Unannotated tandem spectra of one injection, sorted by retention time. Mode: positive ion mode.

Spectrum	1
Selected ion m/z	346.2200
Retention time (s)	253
[112.9627] 23
[142.0182] 20
[150.1362] 18
[164.0835] 30
[212.0637] 19
[213.2595] 23
[223.1582] 24
[230.1402] 71
[255.2787] 24
[286.1844] 19
[287.0571] 18
[290.1848] 20
[305.1314] 18
[346.2231] 100

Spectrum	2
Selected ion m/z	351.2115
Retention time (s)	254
[134.1535] 8
[135.1535] 9
[169.1239] 8
[175.0717] 7
[186.1361] 8
[187.1258] 7
[203.2363] 8
[221.0287] 7
[247.1151] 9
[264.0277] 8
[278.2502] 7
[309.1499] 7
[349.2023] 13
[351.2127] 100

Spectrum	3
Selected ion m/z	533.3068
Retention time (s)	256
[137.0296] 84
[169.0488] 75
[212.0898] 79
[235.1396] 100
[251.0888] 72
[275.1215] 66
[287.1718] 69
[336.2162] 69
[365.1463] 80
[395.2386] 87
[403.6718] 62
[420.2542] 59
[486.1360] 92
[513.3144] 75

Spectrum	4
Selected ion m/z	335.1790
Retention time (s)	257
[135.0008] 25
[160.9601] 43
[167.0724] 25
[193.1664] 27
[235.0725] 25
[235.1031] 40
[277.1590] 25
[288.0258] 33
[317.2406] 36
[325.1666] 43
[328.1920] 48
[333.1604] 37
[333.2102] 27
[335.1811] 100

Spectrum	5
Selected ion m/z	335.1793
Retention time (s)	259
[122.0330] 56
[182.8916] 43
[228.1842] 41
[258.1198] 47
[280.1923] 63
[303.1250] 48
[319.2927] 41
[331.2203] 37
[333.1284] 40
[333.1637] 39
[333.1883] 33
[333.2012] 29
[333.2919] 33
[335.1815] 100

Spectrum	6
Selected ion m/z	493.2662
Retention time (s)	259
[295.1936] 47
[323.0988] 26
[351.2188] 29
[383.4723] 40
[391.1693] 32
[409.1204] 26
[436.1055] 28
[445.7976] 30
[457.5611] 29
[463.7295] 29
[477.3203] 28
[490.2672] 32
[491.2520] 43
[493.2733] 100

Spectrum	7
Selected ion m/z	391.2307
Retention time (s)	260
[97.1022] 26
[149.0214] 26
[189.1104] 27
[226.0757] 32
[231.1278] 30
[232.1218] 27
[246.1461] 32
[263.1294] 28
[309.1499] 30
[342.8618] 48
[355.2179] 26
[373.2189] 26
[375.2427] 27
[389.2138] 100

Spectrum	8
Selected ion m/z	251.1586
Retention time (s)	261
[97.9929] 60
[98.1053] 19
[102.8937] 41
[115.9653] 38
[170.0703] 37
[190.1660] 38
[193.9756] 68
[211.9830] 100
[220.0684] 29
[223.1498] 68
[242.1410] 56
[249.0969] 42
[249.1409] 58
[249.1629] 40

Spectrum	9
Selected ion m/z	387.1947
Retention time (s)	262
[120.0909] 78
[135.0797] 93
[191.0723] 93
[228.7353] 75
[269.0746] 69
[280.1564] 65
[325.0380] 82
[339.1320] 87
[347.0471] 100
[351.1489] 87
[369.2296] 65
[373.2163] 69
[384.1324] 69
[387.1951] 89

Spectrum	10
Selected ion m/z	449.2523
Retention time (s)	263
[119.0916] 100
[123.0467] 94
[150.0656] 89
[160.0876] 79
[224.1198] 81
[245.1448] 81
[271.1546] 83
[315.0218] 100
[315.0819] 81
[334.1248] 94
[351.1707] 83
[393.2273] 91
[406.1431] 94
[433.2469] 81

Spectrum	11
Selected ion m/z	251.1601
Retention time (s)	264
[144.0773] 13
[155.1055] 14
[176.0685] 12
[189.0775] 12
[203.1483] 16
[210.0685] 14
[211.0592] 13
[211.0939] 14
[211.9797] 21
[226.9263] 13
[233.1556] 13
[242.1219] 15
[249.1387] 23
[251.1590] 100

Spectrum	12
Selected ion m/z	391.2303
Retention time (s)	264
[167.0286] 41
[167.0904] 39
[198.1272] 36
[207.1049] 35
[219.1005] 29
[227.1213] 35
[246.1461] 30
[247.1244] 38
[272.1386] 35
[283.1545] 30
[373.2153] 38
[373.2558] 36
[376.2728] 38
[389.2166] 100

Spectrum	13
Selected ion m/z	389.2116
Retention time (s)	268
[167.0388] 9
[191.0708] 8
[217.1515] 8
[237.0969] 10
[266.1533] 9
[291.1077] 9
[291.1926] 8
[315.0993] 9
[330.1020] 13
[357.6526] 13
[383.6790] 9
[386.2368] 9
[387.1832] 8
[389.2138] 100

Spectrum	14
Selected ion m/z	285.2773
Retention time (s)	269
[95.0828] 36
[108.8669] 27
[114.9513] 35
[187.1638] 28
[233.0748] 28
[253.0891] 42
[264.1019] 39
[265.1368] 30
[265.2481] 33
[267.2585] 27
[272.1352] 31
[283.0347] 27
[283.1888] 45
[285.2792] 100

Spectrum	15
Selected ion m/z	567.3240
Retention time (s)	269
[108.0875] 32
[160.1328] 35
[215.1441] 37
[292.1444] 37
[299.0774] 35
[308.1391] 31
[314.9650] 40
[344.1749] 32
[525.6805] 31
[558.2695] 39
[565.2788] 47
[565.3642] 100
[565.4309] 35
[565.5446] 41

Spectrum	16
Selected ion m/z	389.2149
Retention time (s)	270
[80.9191] 100
[166.1319] 71
[196.0732] 60
[205.1386] 62
[227.1209] 51
[268.0690] 65
[285.1815] 73
[328.1014] 75
[347.1719] 78
[369.2516] 75
[373.2053] 80
[373.2399] 73
[373.2745] 73
[387.2151] 62

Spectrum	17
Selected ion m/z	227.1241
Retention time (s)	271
[143.9959] 9
[145.0942] 12
[161.0229] 7
[186.9594] 12
[190.8438] 12
[208.1685] 7
[209.1236] 15
[215.1176] 4
[227.1240] 100

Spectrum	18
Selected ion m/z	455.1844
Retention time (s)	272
[127.0728] 12
[151.0079] 17
[213.0500] 11
[236.0741] 18
[370.2045] 16
[380.2516] 15
[407.1577] 13
[418.6679] 17
[434.2408] 18
[435.2493] 14
[435.2784] 15
[453.2157] 22
[453.2890] 13
[455.1874] 100

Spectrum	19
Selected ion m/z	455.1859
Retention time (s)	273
[131.0708] 7
[150.8077] 8
[195.0326] 8
[204.1823] 7
[215.0714] 8
[227.0644] 8
[239.0780] 7
[257.1330] 9
[334.7691] 7
[348.2340] 10
[419.3206] 8
[435.2294] 7
[453.2653] 16
[455.1884] 100

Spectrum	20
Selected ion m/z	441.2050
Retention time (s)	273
[88.9137] 17
[224.1019] 11
[262.1218] 15
[291.1895] 16
[303.1496] 13
[381.6858] 12
[399.1619] 12
[399.2096] 11
[401.2603] 12
[413.2415] 11
[422.2930] 14
[423.2465] 12
[427.1660] 15
[441.2083] 100

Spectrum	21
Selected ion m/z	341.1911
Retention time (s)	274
[105.0319] 25
[138.9374] 28
[149.1381] 18
[151.1061] 22
[163.0757] 41
[193.0060] 22
[197.1005] 20
[209.0458] 25
[227.2264] 21
[301.1085] 31
[317.0919] 19
[320.1116] 23
[339.1952] 20
[341.1920] 100

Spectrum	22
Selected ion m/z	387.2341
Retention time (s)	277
[91.0529] 25
[107.0905] 50
[163.1417] 29
[192.1112] 26
[192.1333] 50
[209.1236] 24
[209.1667] 33
[237.0482] 32
[291.0572] 25
[296.0907] 35
[299.0881] 29
[329.1629] 32
[385.2395] 36
[387.2374] 100

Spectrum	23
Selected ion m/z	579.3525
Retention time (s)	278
[167.0313] 33
[202.1086] 33
[207.1366] 45
[253.0926] 31
[323.1422] 49
[355.2144] 30
[373.1870] 30
[393.2393] 30
[438.2327] 30
[512.2828] 35
[513.9600] 31
[576.9527] 30
[577.3325] 40
[579.3462] 100

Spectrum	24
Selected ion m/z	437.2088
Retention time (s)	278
[81.9862] 31
[149.0263] 51
[171.0864] 47
[173.0786] 40
[310.0781] 36
[327.0717] 31
[357.2089] 37
[395.1597] 33
[417.2580] 46
[420.2014] 31
[426.3848] 48
[434.2486] 47
[435.2354] 41
[435.2732] 100

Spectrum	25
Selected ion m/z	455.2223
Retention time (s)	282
[125.0973] 6
[145.0993] 5
[163.0755] 5
[171.0239] 6
[231.1373] 6
[233.7773] 5
[242.0600] 6
[334.2084] 6
[353.7750] 6
[397.1244] 5
[409.2253] 6
[446.2645] 5
[453.2189] 5
[455.2252] 100

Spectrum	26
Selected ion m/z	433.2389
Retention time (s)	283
[125.0982] 20
[146.0839] 17
[147.1105] 17
[160.9853] 19
[226.9893] 23
[227.1292] 44
[228.1333] 17
[245.1385] 100
[289.1754] 16
[371.1516] 19
[397.2210] 81
[415.2336] 70
[417.2810] 16
[431.2894] 17

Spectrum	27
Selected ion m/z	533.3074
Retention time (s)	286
[124.0533] 70
[239.1272] 70
[247.1151] 72
[324.1661] 72
[360.1718] 75
[421.1935] 70
[458.2090] 72
[487.2603] 78
[493.1345] 81
[497.2935] 72
[499.1896] 83
[503.3213] 100
[515.2646] 95
[528.2762] 78

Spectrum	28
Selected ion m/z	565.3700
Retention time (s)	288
[176.2191] 85
[227.0553] 69
[244.1454] 68
[268.1313] 69
[296.7758] 64
[331.1915] 100
[388.1286] 64
[397.6917] 88
[445.2685] 76
[533.1270] 76
[546.0165] 81
[547.2543] 66
[556.5733] 66
[562.3733] 85

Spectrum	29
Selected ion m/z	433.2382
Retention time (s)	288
[97.0982] 19
[105.0629] 18
[191.0970] 17
[227.1268] 43
[245.1437] 61
[277.1355] 23
[328.0007] 21
[349.0661] 22
[364.0345] 19
[397.2194] 17
[413.2046] 30
[415.2333] 100
[416.2399] 27
[431.2403] 19

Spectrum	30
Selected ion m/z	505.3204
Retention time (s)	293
[153.1459] 24
[233.0808] 25
[263.1292] 29
[266.0754] 27
[305.2008] 24
[313.0252] 34
[317.1340] 24
[367.2124] 32
[393.2151] 28
[405.1325] 31
[437.2160] 28
[486.7460] 28
[503.2923] 42
[505.3263] 100

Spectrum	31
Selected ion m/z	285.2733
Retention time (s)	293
[117.0564] 100
[137.0924] 67
[184.1130] 56
[226.2164] 76
[227.0701] 87
[243.2256] 80
[245.1227] 59
[246.1241] 65
[247.1149] 67
[247.1712] 69
[249.1936] 96
[265.2514] 61
[283.1206] 65
[283.1988] 72

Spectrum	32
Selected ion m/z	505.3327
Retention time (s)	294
[181.0818] 45
[193.1218] 49
[265.0989] 47
[271.2132] 45
[279.0240] 45
[305.1694] 57
[339.1346] 53
[341.1829] 50
[350.1899] 51
[412.1653] 55
[447.3116] 46
[489.3708] 87
[503.2549] 89
[505.3309] 100

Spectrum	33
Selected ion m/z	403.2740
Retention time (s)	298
[195.0795] 34
[206.0204] 45
[213.0733] 47
[217.0340] 31
[226.2196] 100
[263.7944] 34
[270.2414] 58
[271.2391] 75
[281.8804] 36
[320.1038] 33
[367.2578] 41
[369.2363] 39
[373.1438] 33
[388.2026] 32

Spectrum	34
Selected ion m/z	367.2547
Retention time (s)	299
[161.0583] 19
[161.0988] 14
[165.0945] 19
[183.1311] 18
[235.1332] 12
[238.1797] 15
[244.1077] 18
[245.2223] 12
[251.9913] 12
[312.1698] 16
[317.1302] 12
[328.9022] 19
[365.1350] 100
[365.1992] 14

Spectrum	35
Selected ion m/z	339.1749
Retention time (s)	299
[105.0384] 13
[123.0804] 15
[205.1045] 13
[209.0771] 14
[214.1264] 11
[264.1859] 11
[279.0406] 11
[290.7206] 11
[314.1918] 15
[319.1895] 15
[321.1625] 11
[337.1057] 68
[337.1950] 11
[339.1771] 100

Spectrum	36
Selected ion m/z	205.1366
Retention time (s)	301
[115.9650] 84
[128.9871] 95
[145.9299] 77
[186.9568] 100
[193.0527] 53
[196.1346] 91
[203.1452] 95

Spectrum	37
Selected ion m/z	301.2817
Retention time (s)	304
[202.8472] 11
[205.1323] 13
[240.2320] 100
[240.3006] 9
[240.7327] 9
[247.1707] 10
[252.1142] 17
[258.2487] 10
[261.1854] 11
[272.8904] 12
[283.2485] 11
[299.1750] 22
[299.2179] 12
[299.2937] 9

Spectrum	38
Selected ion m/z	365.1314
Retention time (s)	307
[159.0766] 12
[168.1595] 16
[197.1001] 18
[253.0382] 14
[262.8933] 11
[269.1357] 14
[287.0095] 17
[299.0805] 13
[303.1629] 15
[320.0967] 13
[320.1359] 13
[327.0675] 12
[363.2486] 20
[365.1331] 100

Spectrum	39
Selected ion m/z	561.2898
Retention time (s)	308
[125.1016] 64
[157.0872] 64
[177.0892] 57
[185.0647] 52
[227.1229] 80
[281.1357] 65
[283.0579] 54
[338.1017] 55
[354.1640] 49
[359.2237] 49
[365.1307] 54
[389.1915] 57
[543.2800] 60
[559.2288] 100

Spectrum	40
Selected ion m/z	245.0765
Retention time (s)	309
[115.0517] 76
[134.9245] 46
[135.0494] 42
[144.8164] 75
[158.1042] 40
[172.0170] 64
[191.9097] 50
[202.0660] 64
[207.1478] 71
[226.9503] 49
[229.9978] 42
[230.2937] 100
[243.1201] 42
[245.0749] 85

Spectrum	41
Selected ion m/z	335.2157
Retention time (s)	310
[144.0152] 42
[216.0531] 31
[220.1299] 32
[225.1428] 32
[235.0938] 35
[237.0939] 39
[242.1002] 32
[243.0643] 32
[264.0534] 28
[306.3286] 32
[317.8931] 31
[320.2217] 31
[333.3211] 50
[335.2147] 100

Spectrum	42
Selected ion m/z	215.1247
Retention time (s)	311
[97.9886] 54
[105.0555] 100
[121.0323] 70
[126.9426] 49
[129.9744] 49
[137.1015] 79
[143.0492] 61
[152.0099] 55
[172.9551] 50
[173.7937] 60
[195.1072] 51
[196.0982] 76
[196.1316] 50
[197.0218] 48

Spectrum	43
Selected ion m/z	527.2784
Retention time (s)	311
[188.0959] 22
[197.1308] 20
[217.1366] 22
[222.9082] 28
[222.9676] 19
[321.8331] 20
[431.1935] 22
[442.1736] 20
[483.1250] 23
[489.5641] 25
[503.9276] 20
[510.4091] 25
[525.3365] 24
[527.2785] 100

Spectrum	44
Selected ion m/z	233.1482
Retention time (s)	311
[180.9933] 30
[187.1717] 57
[191.0748] 66
[193.1245] 45
[233.1481] 100

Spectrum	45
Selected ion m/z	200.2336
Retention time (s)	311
[106.8555] 31
[124.9969] 15
[133.0788] 44
[137.9699] 43
[138.1733] 34
[146.0860] 25
[158.0089] 26
[178.0598] 33
[183.9750] 33
[183.9966] 27
[187.9540] 25
[188.9759] 28
[200.2347] 100

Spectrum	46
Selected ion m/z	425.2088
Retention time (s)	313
[106.0034] 26
[291.2366] 27
[385.1734] 27
[406.9532] 27
[407.2499] 27
[407.2865] 15
[409.2571] 29
[421.3971] 11
[422.8078] 28
[425.2067] 100

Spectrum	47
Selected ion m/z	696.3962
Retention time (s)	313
[133.0835] 71
[143.1065] 40
[264.2006] 45
[383.2111] 42
[438.1610] 47
[481.2460] 45
[504.6879] 50
[515.3225] 47
[666.3427] 40
[693.3246] 52
[693.3762] 45
[693.9351] 40
[694.2549] 41
[696.4048] 100

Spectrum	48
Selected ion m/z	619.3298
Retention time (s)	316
[153.9993] 51
[171.0992] 100
[213.1082] 54
[227.1287] 44
[243.0920] 44
[304.8670] 46
[308.1844] 53
[475.2655] 55
[481.2898] 48
[534.6533] 47
[561.2547] 51
[583.3276] 47
[617.3651] 53
[617.7744] 56

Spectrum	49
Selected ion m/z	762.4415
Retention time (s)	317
[262.9486] 77
[366.2332] 84
[371.2169] 99
[408.2517] 81
[425.2142] 100
[427.2359] 62
[519.3161] 88
[553.3430] 61
[564.2678] 59
[623.3630] 55
[684.3640] 94
[752.4481] 70
[760.3799] 57
[760.4458] 99

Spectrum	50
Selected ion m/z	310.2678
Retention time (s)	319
[116.0188] 27
[138.9751] 33
[180.9778] 12
[212.8763] 27
[237.1126] 32
[245.1575] 33
[247.8324] 25
[266.2220] 33
[275.2077] 28
[292.1925] 32
[310.2693] 100

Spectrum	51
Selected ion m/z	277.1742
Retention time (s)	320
[121.1335] 67
[137.1300] 67
[149.0969] 67
[176.9837] 43
[187.1505] 57
[193.0808] 84
[193.1972] 100
[211.2011] 80
[213.2104] 66
[221.1857] 31
[254.0562] 43
[258.2259] 52
[261.1864] 48
[275.1516] 57

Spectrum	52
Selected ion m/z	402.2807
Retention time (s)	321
[102.0595] 45
[139.0033] 42
[174.0808] 39
[174.0860] 44
[217.0229] 54
[230.1492] 46
[260.1550] 38
[269.1365] 39
[273.0921] 46
[297.1021] 38
[337.1116] 41
[342.2545] 43
[399.3135] 40
[402.2853] 100

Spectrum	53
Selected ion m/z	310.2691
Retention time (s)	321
[124.1089] 63
[149.0984] 89
[169.8393] 11
[201.0547] 100
[209.1122] 79
[234.1552] 74
[237.1035] 58
[243.0523] 54
[275.2078] 68
[293.0711] 86
[293.2790] 65
[305.0972] 11

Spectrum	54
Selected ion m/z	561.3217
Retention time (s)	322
[101.0625] 38
[119.0851] 35
[143.1043] 40
[155.1006] 35
[245.1378] 41
[315.2303] 35
[355.2170] 45
[388.2465] 36
[416.2694] 37
[437.2290] 35
[525.3031] 39
[526.2927] 40
[543.3190] 100
[544.3066] 96

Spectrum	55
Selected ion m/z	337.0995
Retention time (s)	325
[123.0819] 52
[142.0964] 52
[189.0884] 52
[190.0009] 100
[212.0897] 55
[215.0653] 69
[234.1060] 71
[261.0541] 74
[273.1573] 65
[301.0944] 45
[313.2155] 50
[315.1064] 53
[321.1413] 63
[335.2190] 98

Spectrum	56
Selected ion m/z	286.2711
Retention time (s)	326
[103.0774] 27
[111.1110] 23
[151.0034] 20
[152.0128] 25
[180.8734] 27
[191.9099] 25
[201.1845] 22
[213.7629] 27
[239.2598] 29
[241.8188] 25
[261.0738] 24
[268.2632] 100
[269.2642] 60
[284.2973] 34

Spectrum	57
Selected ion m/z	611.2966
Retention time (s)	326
[85.0786] 14
[231.1375] 11
[260.8841] 10
[277.2090] 16
[283.1557] 10
[294.9377] 10
[313.1138] 11
[337.0931] 10
[349.2490] 10
[366.1497] 13
[395.2945] 10
[417.9282] 13
[609.3509] 10
[611.3056] 100

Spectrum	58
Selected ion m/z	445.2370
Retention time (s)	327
[125.1042] 80
[137.1323] 90
[141.1610] 98
[198.1051] 86
[254.1355] 86
[267.1158] 100
[354.2773] 74
[379.9267] 74
[388.2546] 82
[402.2101] 74
[407.3035] 80
[421.1856] 86
[425.2943] 96
[443.2596] 94

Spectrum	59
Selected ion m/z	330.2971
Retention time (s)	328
[95.0829] 44
[155.1005] 39
[167.0852] 35
[171.1722] 32
[197.9003] 30
[203.1028] 37
[221.0759] 29
[243.1884] 29
[264.2702] 25
[291.1553] 27
[294.2794] 100
[295.2724] 27
[296.2959] 26
[312.2917] 32

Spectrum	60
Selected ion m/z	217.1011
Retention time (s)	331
[154.9340] 40
[173.1304] 48
[196.1955] 24
[215.2633] 38
[217.1005] 100

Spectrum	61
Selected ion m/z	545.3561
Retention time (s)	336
[135.0007] 71
[144.8571] 80
[226.9892] 85
[239.1701] 75
[249.1088] 73
[346.1754] 73
[403.0321] 95
[419.3121] 75
[421.2421] 73
[433.0684] 75
[524.3214] 100
[525.2698] 76
[527.1646] 96
[543.8558] 76

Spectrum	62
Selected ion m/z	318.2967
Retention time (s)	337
[106.0916] 10
[171.0368] 12
[205.0818] 9
[222.1870] 10
[227.0642] 12
[245.2381] 11
[251.0761] 8
[270.2800] 9
[278.1604] 10
[298.1316] 8
[298.2175] 11
[300.2866] 8
[316.3210] 57
[318.3005] 100

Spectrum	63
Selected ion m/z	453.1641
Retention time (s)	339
[80.8798] 28
[137.0296] 32
[137.1298] 36
[196.8741] 32
[261.2762] 30
[271.2365] 28
[314.1357] 40
[337.2097] 35
[341.0289] 30
[394.1908] 41
[415.2749] 25
[450.2256] 34
[451.2484] 31
[453.1682] 100

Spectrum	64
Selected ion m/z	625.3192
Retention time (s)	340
[99.0437] 36
[125.0907] 38
[353.2249] 36
[384.8848] 45
[405.1689] 51
[421.2260] 38
[439.1982] 41
[452.1577] 43
[515.3367] 35
[537.1927] 40
[562.2176] 36
[622.3594] 41
[623.3531] 63
[625.3118] 100

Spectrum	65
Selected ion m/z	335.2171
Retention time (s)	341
[78.9228] 55
[191.1411] 30
[217.1985] 57
[223.0869] 43
[223.1315] 39
[233.0779] 33
[238.0971] 20
[252.1875] 45
[257.2030] 57
[270.9939] 42
[292.3078] 19
[315.1771] 44
[333.2079] 58
[335.2173] 100

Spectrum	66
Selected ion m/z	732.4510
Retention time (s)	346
[199.1683] 91
[358.0072] 100
[391.2567] 73
[410.0598] 68
[419.2354] 75
[430.9428] 73
[439.2001] 86
[490.1693] 95
[557.6452] 77
[558.3159] 70
[581.0718] 79
[642.1884] 70
[694.8756] 70
[713.4346] 73

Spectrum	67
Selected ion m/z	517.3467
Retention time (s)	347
[184.0701] 54
[236.1085] 44
[239.0997] 57
[263.1039] 59
[267.1679] 56
[277.1461] 91
[319.1973] 48
[366.1612] 50
[379.1551] 45
[403.2246] 41
[504.4343] 46
[510.1589] 43
[515.2742] 100
[515.3645] 44

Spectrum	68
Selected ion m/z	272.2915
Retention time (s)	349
[127.9222] 8
[147.1102] 12
[153.0914] 10
[157.9713] 6
[191.9727] 12
[249.1524] 8
[269.0081] 7
[269.2302] 5
[270.3143] 34
[272.2946] 100

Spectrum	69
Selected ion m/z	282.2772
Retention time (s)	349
[97.9925] 30
[109.0973] 31
[167.1491] 27
[168.9734] 29
[182.1061] 39
[202.1023] 46
[210.0247] 30
[282.2788] 100

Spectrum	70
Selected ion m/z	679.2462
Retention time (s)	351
[86.9744] 35
[188.0962] 32
[222.1039] 35
[242.1342] 44
[249.1465] 40
[307.0082] 33
[337.1033] 79
[337.2849] 43
[338.1031] 37
[365.1301] 100
[366.1382] 58
[527.1829] 32
[609.3344] 39
[622.2250] 34

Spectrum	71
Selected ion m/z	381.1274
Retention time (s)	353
[124.8904] 11
[159.8409] 11
[189.1077] 15
[193.1110] 12
[234.8132] 12
[238.1648] 15
[257.9666] 13
[269.1231] 12
[279.1806] 16
[311.1213] 13
[317.1201] 13
[328.1344] 11
[337.1001] 11
[381.1280] 100

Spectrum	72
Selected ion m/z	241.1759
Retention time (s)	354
[196.1655] 21
[215.8982] 15
[221.1944] 15
[225.1997] 18
[239.0969] 16
[239.1610] 18
[239.1949] 6
[241.1759] 100

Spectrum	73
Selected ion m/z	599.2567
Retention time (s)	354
[164.8519] 23
[180.2340] 25
[275.1183] 27
[311.1408] 26
[314.2980] 20
[337.2865] 32
[338.2888] 26
[385.2325] 26
[399.2215] 19
[412.3154] 22
[412.7722] 22
[431.0821] 20
[597.3595] 28
[599.2601] 100

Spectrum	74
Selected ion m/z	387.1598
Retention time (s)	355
[104.0051] 25
[129.0690] 26
[136.9152] 28
[207.0625] 27
[246.1499] 26
[263.0784] 25
[305.1125] 34
[323.1180] 34
[324.1346] 25
[341.1337] 100
[352.1643] 34
[364.1502] 29
[371.2140] 25
[385.3130] 25

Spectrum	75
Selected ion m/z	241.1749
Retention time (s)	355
[105.0347] 38
[128.9469] 32
[138.1319] 33
[142.0589] 26
[163.0708] 23
[181.0825] 34
[195.1025] 34
[197.1540] 24
[199.9811] 35
[239.2016] 21
[241.1785] 100

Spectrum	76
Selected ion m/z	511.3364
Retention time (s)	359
[125.0930] 32
[144.9819] 40
[239.1427] 41
[240.2273] 40
[269.0318] 28
[355.1805] 27
[375.1928] 32
[395.6901] 29
[397.1564] 29
[494.3154] 36
[501.6815] 36
[508.3058] 30
[509.2419] 35
[511.3365] 100

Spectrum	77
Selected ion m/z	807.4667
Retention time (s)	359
[102.1298] 23
[226.9535] 22
[278.0976] 31
[351.0962] 26
[374.9808] 22
[396.3437] 24
[511.3146] 26
[527.3389] 27
[536.2432] 28
[565.4790] 25
[803.3520] 23
[804.4431] 25
[804.4865] 28
[807.4711] 100

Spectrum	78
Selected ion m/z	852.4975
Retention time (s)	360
[201.1844] 59
[271.9845] 53
[335.9246] 60
[365.1295] 53
[440.0136] 74
[511.3489] 63
[554.2893] 59
[658.5521] 53
[669.7546] 69
[793.7343] 68
[807.9789] 75
[835.9904] 56
[849.3311] 62
[852.4882] 100

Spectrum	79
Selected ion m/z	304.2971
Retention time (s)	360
[195.0880] 22
[205.0789] 16
[212.2376] 27
[213.2420] 25
[219.1329] 16
[220.9101] 32
[236.1294] 26
[242.9587] 16
[259.1506] 22
[267.7240] 28
[299.0154] 22
[302.1902] 39
[302.3044] 20
[304.2998] 100

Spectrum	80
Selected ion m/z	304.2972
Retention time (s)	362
[98.9765] 10
[103.0753] 13
[111.1131] 10
[179.8229] 13
[193.1222] 10
[227.9862] 10
[233.7471] 12
[240.1194] 13
[261.1895] 11
[272.1323] 12
[273.0393] 10
[278.9855] 10
[281.1530] 11
[304.2992] 100

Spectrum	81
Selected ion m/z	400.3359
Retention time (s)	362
[111.0124] 29
[121.0962] 32
[149.0142] 50
[170.9954] 32
[199.1654] 30
[201.1562] 22
[213.0738] 31
[267.9263] 22
[306.1966] 24
[329.1521] 27
[361.2115] 29
[391.2290] 22
[398.2321] 34
[400.3391] 100

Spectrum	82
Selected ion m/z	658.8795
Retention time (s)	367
[179.1055] 46
[227.1976] 100
[229.1324] 69
[399.8381] 53
[406.8533] 55
[440.2806] 52
[476.7512] 57
[519.9103] 56
[524.1076] 46
[564.3434] 47
[625.3656] 52
[637.3497] 47
[647.8795] 47
[657.3547] 56

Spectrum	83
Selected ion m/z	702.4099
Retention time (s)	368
[239.2600] 21
[295.1226] 17
[365.1300] 17
[392.3326] 17
[499.3042] 17
[565.3331] 18
[567.9058] 19
[592.3631] 23
[613.8348] 18
[668.4582] 17
[682.3984] 18
[700.1823] 20
[700.4191] 17
[702.4044] 100

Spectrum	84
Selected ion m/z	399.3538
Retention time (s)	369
[141.9971] 7
[188.2276] 8
[218.0622] 10
[240.8758] 7
[264.2060] 8
[296.2952] 100
[296.3684] 8
[298.3075] 10
[333.1728] 8
[343.2679] 7
[358.2333] 10
[385.8232] 8
[396.8593] 8
[397.3353] 8

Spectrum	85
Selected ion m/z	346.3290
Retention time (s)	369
[164.0762] 30
[231.1074] 15
[237.1066] 38
[292.3015] 18
[299.3121] 23
[305.2363] 28
[327.2845] 28
[338.0478] 12
[339.6855] 8
[344.3455] 35
[346.3304] 100

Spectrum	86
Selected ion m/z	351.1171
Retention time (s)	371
[99.0615] 29
[149.0990] 23
[222.0238] 18
[256.9349] 21
[269.1229] 24
[313.1943] 18
[330.6736] 21
[331.3000] 21
[331.6696] 12
[332.1084] 7
[349.2075] 16
[349.2521] 11
[351.1203] 100

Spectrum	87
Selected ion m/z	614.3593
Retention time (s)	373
[227.2059] 53
[228.2020] 38
[265.1506] 42
[338.0999] 41
[412.2742] 47
[481.7567] 39
[485.2843] 45
[571.9567] 47
[593.4658] 41
[593.6647] 40
[593.9847] 46
[603.1637] 43
[612.6545] 40
[614.3568] 100

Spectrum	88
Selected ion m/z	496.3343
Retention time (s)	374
[103.0569] 27
[104.1082] 70
[124.9957] 28
[135.0515] 24
[184.0750] 61
[230.9947] 27
[270.8821] 23
[294.9369] 33
[364.1823] 29
[365.4178] 35
[371.3159] 24
[481.1715] 21
[483.3132] 22
[496.3388] 100

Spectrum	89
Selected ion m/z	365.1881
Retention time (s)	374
[145.1062] 49
[154.9540] 42
[199.0441] 60
[235.2003] 38
[271.1967] 50
[290.9953] 34
[300.1416] 39
[324.2120] 53
[325.2019] 49
[345.2054] 36
[349.2220] 49
[363.2325] 49
[363.2712] 60
[365.1924] 100

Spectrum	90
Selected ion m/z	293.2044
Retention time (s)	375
[105.0669] 30
[115.9606] 32
[141.0613] 38
[163.1184] 49
[175.9784] 32
[232.0970] 43
[248.2046] 30
[252.0164] 35
[254.9730] 35
[270.1389] 52
[275.0880] 42
[278.7811] 35
[291.1582] 33
[293.2046] 100

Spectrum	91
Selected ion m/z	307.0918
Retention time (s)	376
[129.0710] 20
[163.0776] 32
[163.1138] 35
[171.0189] 32
[176.9996] 38
[189.0309] 23
[238.7828] 20
[263.0844] 38
[268.0045] 22
[278.0579] 23
[305.1334] 59
[305.1606] 66
[305.2987] 20
[307.0919] 100

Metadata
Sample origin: Homo sapiens
Mass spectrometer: maXis
Material: skin swab
Method: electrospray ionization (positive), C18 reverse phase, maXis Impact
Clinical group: healthy
Extract: ethanol-water (1:1)
Dataset: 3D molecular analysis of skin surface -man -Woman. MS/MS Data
